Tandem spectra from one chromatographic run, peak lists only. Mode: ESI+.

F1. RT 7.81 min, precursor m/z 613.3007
#M/Z | Rel. Int. (%)
462.2803 | 100
126.0258 | 65
480.2916 | 59
498.3033 | 41
337.2619 | 34
516.3134 | 23
209.1386 | 22
159.1217 | 17
319.2512 | 16
95.0884 | 15
105.0729 | 14
107.0887 | 14
199.1540 | 13
81.0723 | 13
213.1695 | 12
183.1222 | 12
145.1054 | 11
227.1496 | 11
147.1215 | 10
157.1057 | 9
208.0703 | 9
171.1217 | 9

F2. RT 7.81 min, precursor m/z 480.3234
#M/Z | Rel. Int. (%)
339.2992 | 100
62.0621 | 31
95.0883 | 22
165.0958 | 22
149.1006 | 21
69.0719 | 19
81.0724 | 18
308.3045 | 15
55.0561 | 14
83.0879 | 13
67.0563 | 12
121.1050 | 10
93.0725 | 10
98.9871 | 9
57.0354 | 9
216.0701 | 9
97.1041 | 8
104.1101 | 8
109.1046 | 8
107.0886 | 7
477.6637 | 6
97.9034 | 5

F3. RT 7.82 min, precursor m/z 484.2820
#M/Z | Rel. Int. (%)
299.2670 | 100
88.0419 | 64
106.0530 | 35
98.9873 | 29
57.0718 | 28
379.2361 | 25
155.0146 | 24
71.0876 | 16
69.0719 | 14
60.0463 | 13
95.0883 | 12
81.0723 | 10
85.1039 | 9
67.0564 | 9
83.0881 | 8
173.0251 | 8
466.2689 | 6
109.1042 | 5
70.0308 | 5
450.9223 | 4
312.2632 | 4
151.0803 | 4

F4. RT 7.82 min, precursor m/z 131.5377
#M/Z | Rel. Int. (%)
86.0990 | 100
88.0069 | 92
97.0125 | 34
115.9677 | 13
69.0721 | 5
79.0012 | 5
116.9753 | 4
87.0067 | 3
89.1180 | 2
100.0172 | 2
111.0236 | 2
114.9957 | 1

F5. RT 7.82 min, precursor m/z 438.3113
#M/Z | Rel. Int. (%)
266.2920 | 100
438.3103 | 79
284.3030 | 46
420.2990 | 39
84.0833 | 31
98.9872 | 12
155.0148 | 10
69.0721 | 9
95.0882 | 9
57.0719 | 8
55.0561 | 8
56.0513 | 7
98.0991 | 6
81.0724 | 6
83.0882 | 6
58.0672 | 5
67.0562 | 5
62.0621 | 4
112.0626 | 4
140.8212 | 4
97.1040 | 4
91.0566 | 3

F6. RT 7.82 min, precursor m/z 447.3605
#M/Z | Rel. Int. (%)
151.0799 | 100
149.1006 | 84
191.1124 | 53
177.0960 | 32
81.0724 | 20
205.1285 | 19
95.0884 | 14
109.1045 | 11
123.0840 | 11
198.1911 | 10
69.0722 | 9
167.0752 | 9
429.3487 | 8
135.0845 | 8
123.1206 | 8
67.0563 | 6
163.1169 | 6
93.0727 | 5
55.0560 | 5
57.0717 | 5
83.0880 | 4
175.1168 | 4

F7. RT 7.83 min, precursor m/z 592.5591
#M/Z | Rel. Int. (%)
592.5584 | 100
198.1912 | 51
197.2072 | 50
394.3903 | 17
180.1802 | 9
377.3637 | 8
574.5483 | 8
55.0561 | 7
95.0883 | 7
81.0724 | 7
69.0720 | 6
83.0880 | 6
124.1157 | 5
93.0727 | 5
97.1041 | 4
121.1049 | 4
110.0997 | 4
378.3476 | 3
79.0564 | 3
107.0887 | 3
163.1529 | 3
67.0563 | 3

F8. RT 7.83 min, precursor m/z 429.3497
#M/Z | Rel. Int. (%)
149.1006 | 100
151.0799 | 19
191.1124 | 11
177.0963 | 10
81.0723 | 8
205.1282 | 7
95.0884 | 7
69.0721 | 5
121.1050 | 4
109.1045 | 3
67.0564 | 3
93.0726 | 3
135.0846 | 2
429.3490 | 2
79.0566 | 2
97.1041 | 2
83.0881 | 2
105.0729 | 2
189.1330 | 2
123.1206 | 2
163.1166 | 1
401.3153 | 1

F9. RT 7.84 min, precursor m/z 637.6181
#M/Z | Rel. Int. (%)
592.5584 | 100
198.1913 | 57
197.2072 | 55
394.3907 | 22
377.3623 | 12
180.1803 | 12
83.0880 | 7
574.5455 | 7
81.0725 | 6
55.0561 | 6
124.1156 | 6
378.3479 | 5
121.1047 | 5
69.0720 | 5
107.0888 | 4
95.0885 | 4
163.1533 | 4
97.1042 | 4
110.0997 | 4
67.0563 | 3
93.0727 | 3
71.0876 | 3

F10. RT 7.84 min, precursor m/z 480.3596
#M/Z | Rel. Int. (%)
480.3598 | 100
104.1102 | 97
86.0990 | 81
125.0036 | 52
339.2991 | 43
184.0789 | 32
62.0621 | 16
60.0827 | 16
181.0317 | 13
69.0720 | 11
71.0751 | 11
240.1073 | 9
81.0723 | 8
55.0562 | 8
97.1043 | 7
83.0881 | 7
95.0884 | 7
98.9871 | 7
57.0719 | 6
149.1008 | 6
308.3039 | 5
121.1048 | 4

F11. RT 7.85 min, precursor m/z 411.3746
#M/Z | Rel. Int. (%)
149.1006 | 100
95.0884 | 11
81.0723 | 11
69.0721 | 7
121.1047 | 5
109.1042 | 5
93.0727 | 5
67.0563 | 4
411.3742 | 3
79.0567 | 3
123.1204 | 2
55.0562 | 2
57.0717 | 2
151.0798 | 2
137.1373 | 2
105.0730 | 2
189.1326 | 2
97.1042 | 1
113.0036 | 1
83.0883 | 1

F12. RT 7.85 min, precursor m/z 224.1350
#M/Z | Rel. Int. (%)
224.1348 | 100
113.9671 | 95
93.0727 | 67
159.9741 | 50
141.9629 | 43
165.0596 | 35
97.9717 | 25
79.0566 | 23
121.0686 | 22
56.9442 | 20
91.0570 | 18
131.9783 | 18
72.9393 | 17
155.9790 | 11
58.0670 | 10
200.9779 | 10
60.0827 | 8
119.0528 | 7
95.0519 | 5
177.9617 | 4
182.9905 | 4
90.9504 | 4

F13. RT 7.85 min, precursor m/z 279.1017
#M/Z | Rel. Int. (%)
149.0278 | 100
279.1014 | 53
219.0637 | 20
201.0525 | 18
57.0718 | 6
121.0319 | 4
173.0564 | 3
81.0723 | 3
95.0881 | 2
71.0877 | 2
67.0562 | 2
99.0833 | 1
95.0519 | 1
205.0918 | 1
165.1865 | 1
127.1215 | 1
56.8898 | 1
121.0412 | 1
105.0473 | 1

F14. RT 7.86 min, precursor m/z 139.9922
#M/Z | Rel. Int. (%)
116.9755 | 100
58.0671 | 79
83.0629 | 30
57.9368 | 27
70.0671 | 14
55.0309 | 10
69.0721 | 9
72.0831 | 7
136.9620 | 6
56.9441 | 5

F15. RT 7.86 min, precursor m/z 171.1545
#M/Z | Rel. Int. (%)
72.0466 | 100
171.1543 | 98
89.0736 | 92
83.0880 | 27
55.0562 | 23

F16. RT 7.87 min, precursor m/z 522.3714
#M/Z | Rel. Int. (%)
104.1101 | 100
184.0789 | 88
86.0989 | 50
522.3708 | 43
125.0037 | 23
60.0828 | 15
504.3562 | 11
98.9871 | 5
71.0751 | 4
165.0963 | 4
67.0563 | 3
81.0723 | 3
69.0722 | 2
83.0879 | 2
55.0560 | 2
109.1040 | 2
123.1214 | 2
337.2857 | 2
149.1371 | 1
78.9464 | 1
56.0517 | 1

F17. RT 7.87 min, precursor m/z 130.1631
#M/Z | Rel. Int. (%)
130.1630 | 100
88.1147 | 46
87.0067 | 45
74.0986 | 13
78.0011 | 11
113.9672 | 11
57.0718 | 10
74.0257 | 5
96.0121 | 3
86.0991 | 2
84.0831 | 2
70.0672 | 1
86.0097 | 1
57.9588 | 1

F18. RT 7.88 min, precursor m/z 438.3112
#M/Z | Rel. Int. (%)
266.2920 | 100
438.3108 | 91
284.3032 | 67
420.2990 | 45
84.0833 | 27
155.0148 | 13
55.0562 | 12
69.0720 | 11
83.0880 | 9
98.9871 | 9
56.0514 | 9
57.0717 | 7
67.0563 | 7
95.0882 | 6
70.0672 | 5
364.2730 | 5
58.0671 | 5
97.1041 | 5
81.0723 | 4
142.0305 | 4
98.0993 | 3
85.1034 | 3

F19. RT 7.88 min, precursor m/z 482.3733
#M/Z | Rel. Int. (%)
104.1101 | 100
151.0798 | 40
482.3746 | 28
86.0990 | 27
125.0036 | 17
184.0789 | 13
60.0828 | 12
149.1007 | 7
71.0751 | 3
389.3171 | 3
191.1122 | 3
98.9870 | 2
123.0844 | 2
95.0882 | 2
57.0718 | 2
429.3453 | 2
71.0878 | 2

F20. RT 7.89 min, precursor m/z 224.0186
#M/Z | Rel. Int. (%)
113.9671 | 100
93.0727 | 69
159.9740 | 44
165.0597 | 41
141.9628 | 39
121.0685 | 27
97.9718 | 25
56.9441 | 24
79.0566 | 24
91.0569 | 21
58.0671 | 17
131.9783 | 17
72.9393 | 15
155.9791 | 12
60.0828 | 11
200.9782 | 11
119.0526 | 9
177.9616 | 5
95.0521 | 5
77.0407 | 4
90.9504 | 4
74.9550 | 4

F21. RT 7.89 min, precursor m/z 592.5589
#M/Z | Rel. Int. (%)
592.5583 | 100
197.2072 | 48
198.1913 | 43
394.3913 | 19
180.1799 | 8
95.0883 | 8
81.0722 | 6
574.5504 | 6
377.3638 | 6
69.0719 | 5
93.0726 | 5
55.0562 | 4
79.0565 | 4
107.0888 | 4
124.1155 | 4
97.1042 | 4
163.1530 | 4
83.0878 | 4
121.1049 | 4
67.0561 | 3
138.1316 | 3
378.3490 | 3

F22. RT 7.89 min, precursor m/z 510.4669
#M/Z | Rel. Int. (%)
149.1006 | 100
151.0799 | 29
429.3857 | 18
184.0786 | 17
411.3745 | 17
126.0258 | 8
86.0990 | 6
95.0884 | 6
191.1123 | 5
81.0722 | 5
189.1327 | 5
69.0721 | 4
125.0039 | 4
339.3009 | 4
109.1048 | 3
293.2921 | 3
93.0727 | 3
98.9868 | 3
83.0880 | 3
57.0719 | 3
67.0562 | 3
104.1097 | 2

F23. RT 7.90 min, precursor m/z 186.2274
#M/Z | Rel. Int. (%)
186.2272 | 100
119.9787 | 25
118.9711 | 20
130.1628 | 19
57.0718 | 11
100.9700 | 9
115.9574 | 8
74.0986 | 6
116.9552 | 5
134.9665 | 5
116.9754 | 5
117.9634 | 4
59.9424 | 4
117.9727 | 4
117.9835 | 3
60.9400 | 3
132.9614 | 3
163.9698 | 3
118.9875 | 3
95.1296 | 2

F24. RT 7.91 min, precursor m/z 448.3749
#M/Z | Rel. Int. (%)
149.1006 | 100
151.0799 | 83
95.0883 | 40
150.1039 | 38
81.0724 | 30
152.0830 | 25
121.1047 | 24
67.0563 | 23
339.2983 | 21
69.0719 | 18
109.1044 | 16
93.0726 | 15
55.0560 | 13
247.2495 | 13
57.0354 | 11
135.1207 | 11
97.1042 | 11
83.0880 | 10
123.1203 | 8
110.0849 | 8
151.1524 | 8
79.0565 | 8

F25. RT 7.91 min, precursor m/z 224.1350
#M/Z | Rel. Int. (%)
224.1347 | 100
113.9671 | 88
93.0727 | 66
159.9740 | 57
141.9628 | 49
165.0595 | 36
121.0685 | 26
97.9717 | 25
79.0566 | 20
56.9442 | 19
91.0571 | 16
131.9783 | 15
72.9392 | 15
58.0671 | 14
200.9785 | 12
155.9792 | 11
60.0828 | 10
119.0526 | 9
90.9505 | 6
177.9618 | 4
105.0477 | 4
137.9682 | 4

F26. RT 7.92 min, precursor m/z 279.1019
#M/Z | Rel. Int. (%)
279.1015 | 100
149.0278 | 59
219.0635 | 39
201.0525 | 29
57.0718 | 6
173.0568 | 4
81.0724 | 4
95.0879 | 4
121.0315 | 3
67.0563 | 3
95.0515 | 3
109.1036 | 2
57.0350 | 2

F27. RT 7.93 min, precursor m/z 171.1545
#M/Z | Rel. Int. (%)
72.0466 | 100
171.1545 | 86
89.0737 | 78
83.0881 | 27
55.0561 | 17
102.9623 | 3

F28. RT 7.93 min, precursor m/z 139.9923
#M/Z | Rel. Int. (%)
116.9755 | 100
58.0671 | 78
57.9367 | 28
83.0630 | 28
70.0674 | 16
55.0311 | 9
98.0868 | 7
69.0722 | 7
137.0695 | 6
84.9475 | 6
107.9485 | 6
72.0832 | 5

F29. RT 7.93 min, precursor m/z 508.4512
#M/Z | Rel. Int. (%)
149.1006 | 100
427.3703 | 28
165.0957 | 10
151.0797 | 6
445.3426 | 6
81.0720 | 4
95.0881 | 3
167.0748 | 3
186.8436 | 3
121.1049 | 3
120.9692 | 3

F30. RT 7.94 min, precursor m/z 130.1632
#M/Z | Rel. Int. (%)
130.1631 | 100
87.0067 | 83
88.1148 | 43
78.0011 | 18
113.9671 | 14
74.0987 | 11
57.0719 | 9
96.0122 | 5
86.0089 | 4
74.0259 | 4
86.0991 | 2
84.0831 | 2
68.9959 | 2
111.9723 | 1
53.0043 | 1

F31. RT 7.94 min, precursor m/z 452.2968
#M/Z | Rel. Int. (%)
162.0269 | 100
81.0724 | 42
74.0082 | 37
120.0152 | 30
95.0886 | 25
180.0377 | 25
138.0264 | 23
93.0726 | 21
120.9990 | 21
109.1044 | 19
121.1048 | 19
92.0192 | 16
107.0892 | 16
69.0720 | 14
67.0564 | 14
149.1370 | 10
123.1208 | 10
79.0567 | 8
135.1211 | 8
55.0562 | 7
83.0881 | 5
116.0200 | 5

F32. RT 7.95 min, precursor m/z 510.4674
#M/Z | Rel. Int. (%)
149.1007 | 100
151.0800 | 39
411.3741 | 16
373.3209 | 12
126.0258 | 11
95.0884 | 9
81.0724 | 6
93.0725 | 6
189.1333 | 6
104.1102 | 5
429.3797 | 5
339.2990 | 5
123.0841 | 4
184.0790 | 4
67.0563 | 4
191.1126 | 4
205.1290 | 4
150.1037 | 3
69.0720 | 3
215.2040 | 3
105.0732 | 2
131.1698 | 2

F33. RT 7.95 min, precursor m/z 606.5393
#M/Z | Rel. Int. (%)
606.5387 | 100
198.1914 | 67
197.2073 | 22
212.1702 | 18
166.1643 | 15
180.1804 | 9
55.0561 | 8
95.0885 | 8
121.1051 | 8
83.0882 | 7
107.0886 | 7
81.0723 | 7
69.0721 | 6
67.0563 | 6
163.1531 | 6
378.3469 | 5
395.3723 | 5
547.3947 | 5
109.1054 | 5
93.0728 | 4
79.0565 | 4
110.0991 | 4

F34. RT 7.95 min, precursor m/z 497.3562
#M/Z | Rel. Int. (%)
162.0268 | 100
81.0724 | 37
180.0379 | 34
74.0083 | 26
120.0147 | 23
95.0883 | 21
138.0260 | 20
121.1047 | 19
109.1045 | 16
120.9993 | 14
107.0888 | 11
93.0730 | 11
69.0722 | 11
92.0194 | 10
67.0564 | 9
149.1369 | 9
123.1203 | 8
135.1207 | 8
57.0719 | 6
55.0561 | 6
460.4890 | 5
163.1535 | 5

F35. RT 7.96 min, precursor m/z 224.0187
#M/Z | Rel. Int. (%)
113.9671 | 100
93.0727 | 78
159.9740 | 67
141.9629 | 58
165.0598 | 44
121.0684 | 31
72.9393 | 25
97.9716 | 24
131.9783 | 22
79.0565 | 22
56.9442 | 22
91.0570 | 20
58.0672 | 18
155.9793 | 14
200.9785 | 13
60.0827 | 10
119.0526 | 9
177.9621 | 7
118.9463 | 5
182.9899 | 4
159.9514 | 4
105.0476 | 4

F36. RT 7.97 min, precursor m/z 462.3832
#M/Z | Rel. Int. (%)
165.0960 | 100
444.3723 | 47
151.0797 | 28
164.0878 | 24
149.1004 | 21
69.0721 | 19
426.3583 | 17
205.1277 | 15
95.0882 | 13
203.1119 | 13
137.1004 | 11
81.0722 | 11
166.0999 | 10
189.0951 | 7
410.4120 | 7
136.0915 | 7
443.3606 | 7
109.1047 | 6
55.0560 | 6
109.9540 | 6
297.2880 | 6
366.7445 | 6

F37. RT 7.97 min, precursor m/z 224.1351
#M/Z | Rel. Int. (%)
224.1346 | 100
113.9671 | 93
93.0727 | 68
159.9739 | 61
141.9628 | 53
165.0597 | 33
97.9716 | 27
56.9442 | 21
131.9781 | 21
121.0683 | 20
91.0569 | 18
79.0567 | 17
72.9392 | 16
58.0671 | 14
155.9795 | 13
200.9783 | 10
119.0527 | 9
60.0826 | 7
177.9618 | 6
95.0517 | 5
90.9503 | 4
118.9459 | 4

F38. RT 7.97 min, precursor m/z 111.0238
#M/Z | Rel. Int. (%)
88.0068 | 100
70.0673 | 43
97.0125 | 40
83.0628 | 11
93.0475 | 9
79.0015 | 9
87.0066 | 6
55.0563 | 6

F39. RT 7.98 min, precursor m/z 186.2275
#M/Z | Rel. Int. (%)
186.2272 | 100
130.1632 | 21
119.9786 | 21
118.9714 | 16
100.9699 | 9
57.0718 | 9
116.9552 | 5
74.0984 | 5
117.9625 | 4
59.9425 | 4
118.9794 | 4
116.9748 | 3
60.9400 | 3
115.9572 | 3
58.0671 | 3
117.9725 | 3
134.9660 | 2
68.0867 | 2
75.9375 | 2
145.9584 | 2
81.0718 | 2
86.0992 | 2

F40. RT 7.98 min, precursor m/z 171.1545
#M/Z | Rel. Int. (%)
171.1542 | 100
72.0466 | 98
89.0736 | 82
83.0880 | 25
55.0562 | 20
72.0829 | 3
76.8847 | 3
53.0259 | 2
50.9457 | 2

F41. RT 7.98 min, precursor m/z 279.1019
#M/Z | Rel. Int. (%)
279.1016 | 100
149.0277 | 54
219.0636 | 41
201.0520 | 32
173.0564 | 11
57.0718 | 5
81.0724 | 4
121.0327 | 2
147.1791 | 2
98.0297 | 2

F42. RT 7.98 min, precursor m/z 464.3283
#M/Z | Rel. Int. (%)
464.3233 | 100
292.3086 | 95
310.3195 | 74
151.0800 | 41
446.3096 | 40
84.0833 | 33
149.1005 | 29
95.0883 | 25
165.0961 | 25
81.0724 | 23
69.0721 | 23
67.0564 | 23
55.0562 | 22
98.9870 | 16
155.0149 | 15
70.0672 | 12
428.3803 | 12
109.1044 | 11
83.0879 | 9
150.0718 | 9
390.2901 | 9
79.0567 | 9

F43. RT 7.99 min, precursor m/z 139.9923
#M/Z | Rel. Int. (%)
116.9754 | 100
58.0671 | 88
57.9368 | 31
70.0673 | 29
83.0628 | 29
55.0309 | 17
69.0721 | 14
72.0830 | 8

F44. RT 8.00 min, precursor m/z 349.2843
#M/Z | Rel. Int. (%)
349.2838 | 100
179.1487 | 53
123.0841 | 37
109.0683 | 13
293.2189 | 7
81.0724 | 7
331.2736 | 5
107.0884 | 4
69.0721 | 4
57.0717 | 4
55.0561 | 4
61.9032 | 3

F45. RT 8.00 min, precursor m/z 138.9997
#M/Z | Rel. Int. (%)
98.0743 | 100
122.0752 | 36
81.0471 | 33
113.9673 | 23
57.0468 | 23
56.0514 | 21
56.9442 | 20
72.9393 | 10
97.0793 | 10
97.0667 | 9
54.0357 | 6
95.0631 | 6
112.0908 | 6
131.9781 | 5
121.0798 | 5
97.9721 | 5
122.1004 | 5
111.0951 | 5
69.0467 | 4
59.0623 | 4
70.0676 | 3

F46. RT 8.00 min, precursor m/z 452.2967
#M/Z | Rel. Int. (%)
162.0268 | 100
81.0723 | 38
74.0080 | 34
120.0150 | 29
95.0883 | 23
120.9991 | 20
180.0382 | 19
92.0191 | 17
93.0727 | 16
109.1045 | 15
138.0261 | 13
121.1048 | 13
67.0564 | 13
69.0720 | 12
107.0887 | 12
123.1205 | 12
135.1210 | 10
149.1367 | 9
163.1532 | 8
55.0561 | 8
269.7720 | 5
83.0882 | 4

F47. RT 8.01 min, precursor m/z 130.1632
#M/Z | Rel. Int. (%)
130.1630 | 100
87.0066 | 56
88.1147 | 47
78.0011 | 14
74.0986 | 12
113.9671 | 11
57.0718 | 10
96.0122 | 4
74.0259 | 3
86.0088 | 3
84.0833 | 2
70.0673 | 2
86.0990 | 2
72.0827 | 1

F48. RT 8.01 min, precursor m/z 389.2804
#M/Z | Rel. Int. (%)
165.0959 | 100
371.2693 | 26
69.0720 | 23
389.2785 | 19
149.1009 | 19
55.0561 | 18
177.0963 | 14
81.0723 | 12
95.0883 | 12
205.1282 | 12
107.0885 | 12
109.1043 | 11
83.0880 | 11
203.1121 | 10
137.1003 | 10
93.0725 | 9
191.1118 | 8
67.0563 | 8
231.1446 | 8
97.1042 | 8
343.2737 | 7
121.1047 | 7

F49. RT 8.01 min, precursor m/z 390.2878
#M/Z | Rel. Int. (%)
165.0959 | 100
390.2874 | 87
164.0880 | 29
372.2755 | 14
136.0925 | 12
137.1002 | 11
121.0686 | 9
205.1286 | 8
344.2812 | 8
137.0641 | 6
109.1045 | 6
177.0966 | 5
166.0998 | 4
149.1006 | 4
67.0563 | 3
119.0892 | 3
69.0719 | 3
201.1336 | 2
93.0725 | 2
138.0717 | 2
81.0722 | 2
189.0969 | 2

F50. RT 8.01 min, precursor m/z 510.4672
#M/Z | Rel. Int. (%)
104.1101 | 100
184.0787 | 90
149.1006 | 86
86.0990 | 51
125.0036 | 28
151.0797 | 27
60.0827 | 16
95.0883 | 14
165.0957 | 11
411.3746 | 9
57.0718 | 7
81.0723 | 6
126.0258 | 6
492.3588 | 6
429.3859 | 5
67.0563 | 5
93.0732 | 5
71.0751 | 4
121.1046 | 4
191.1129 | 4
98.9869 | 3
147.1216 | 3

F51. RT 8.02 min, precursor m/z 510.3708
#M/Z | Rel. Int. (%)
104.1101 | 100
184.0788 | 77
149.1006 | 74
510.3708 | 43
86.0990 | 41
125.0037 | 25
151.0800 | 22
60.0829 | 14
411.3737 | 7
165.0959 | 6
95.0883 | 6
429.3861 | 6
81.0722 | 6
57.0718 | 6
71.0753 | 5
492.3581 | 5
123.0843 | 4
313.2830 | 4
126.0255 | 4
93.0727 | 3
503.9916 | 3
121.1054 | 3

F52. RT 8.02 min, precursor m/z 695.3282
#M/Z | Rel. Int. (%)
695.3279 | 100
605.2938 | 35
563.2825 | 27
445.2485 | 18
503.2561 | 18
431.2361 | 15
504.2663 | 13
430.2281 | 12
459.2664 | 9
444.2426 | 8
489.2441 | 6
473.2856 | 5
443.2328 | 5
677.3127 | 5
620.1457 | 4
302.9529 | 4
199.1701 | 3
304.1236 | 3
134.8223 | 3
79.0375 | 3

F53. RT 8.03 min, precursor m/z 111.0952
#M/Z | Rel. Int. (%)
111.0950 | 100
70.0673 | 17
88.0068 | 15
97.0124 | 10
93.0477 | 3
98.0101 | 3
83.0629 | 2
89.0048 | 2
69.0469 | 1

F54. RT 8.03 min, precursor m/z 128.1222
#M/Z | Rel. Int. (%)
111.0950 | 100
70.0673 | 38
85.0785 | 21
128.1220 | 13
59.0623 | 5
86.0625 | 5
58.0671 | 4
100.0785 | 3
82.0676 | 3
68.0516 | 3
72.0830 | 2
100.0898 | 1
87.0942 | 1
60.0394 | 1

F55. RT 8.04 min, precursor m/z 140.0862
#M/Z | Rel. Int. (%)
116.9754 | 100
58.0671 | 92
83.0629 | 27
57.9368 | 18
70.0673 | 15
55.0310 | 15
69.0720 | 14
123.0955 | 8
117.9834 | 6
92.9734 | 5

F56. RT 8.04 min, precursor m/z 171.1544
#M/Z | Rel. Int. (%)
171.1542 | 100
72.0466 | 94
89.0736 | 78
83.0880 | 29
55.0561 | 21
115.9067 | 4
95.8661 | 3
100.1154 | 3

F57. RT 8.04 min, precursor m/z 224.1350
#M/Z | Rel. Int. (%)
113.9671 | 100
224.1347 | 93
93.0727 | 65
159.9740 | 57
141.9629 | 48
165.0597 | 31
97.9716 | 27
56.9442 | 22
72.9393 | 21
121.0685 | 21
131.9783 | 18
79.0565 | 17
91.0569 | 15
58.0670 | 14
200.9783 | 13
155.9792 | 9
119.0527 | 8
60.0827 | 6
177.9615 | 6
90.9502 | 5
95.0519 | 4
103.0571 | 4

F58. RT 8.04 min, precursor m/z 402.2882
#M/Z | Rel. Int. (%)
151.0798 | 100
402.2878 | 65
150.0720 | 18
191.1124 | 17
122.0760 | 8
384.2776 | 8
123.0843 | 7
137.0638 | 6
95.0883 | 5
189.0973 | 5
135.0845 | 4
81.0721 | 4
107.0521 | 3
187.1171 | 3
175.0798 | 3
205.1283 | 3
164.0872 | 3
161.8176 | 2
214.1126 | 2
270.3136 | 2
93.1073 | 2

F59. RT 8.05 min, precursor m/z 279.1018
#M/Z | Rel. Int. (%)
279.1014 | 100
149.0278 | 44
219.0633 | 43
201.0522 | 33
173.0562 | 8
95.0881 | 3
57.0718 | 3
218.2454 | 2
67.9380 | 2
167.9516 | 2
53.0404 | 2

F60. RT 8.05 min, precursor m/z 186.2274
#M/Z | Rel. Int. (%)
186.2272 | 100
119.9788 | 19
118.9713 | 18
130.1629 | 17
57.0718 | 8
100.9700 | 6
74.0986 | 6
116.9554 | 5
115.9573 | 4
118.9800 | 4
60.9400 | 3
117.9629 | 3
59.9423 | 3
163.9698 | 3
162.9721 | 2
59.9320 | 2
132.9609 | 2
134.9661 | 2
116.9752 | 2
75.9376 | 2
64.9782 | 2

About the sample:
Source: Mus musculus
Mass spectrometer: Q Exactive
Dataset: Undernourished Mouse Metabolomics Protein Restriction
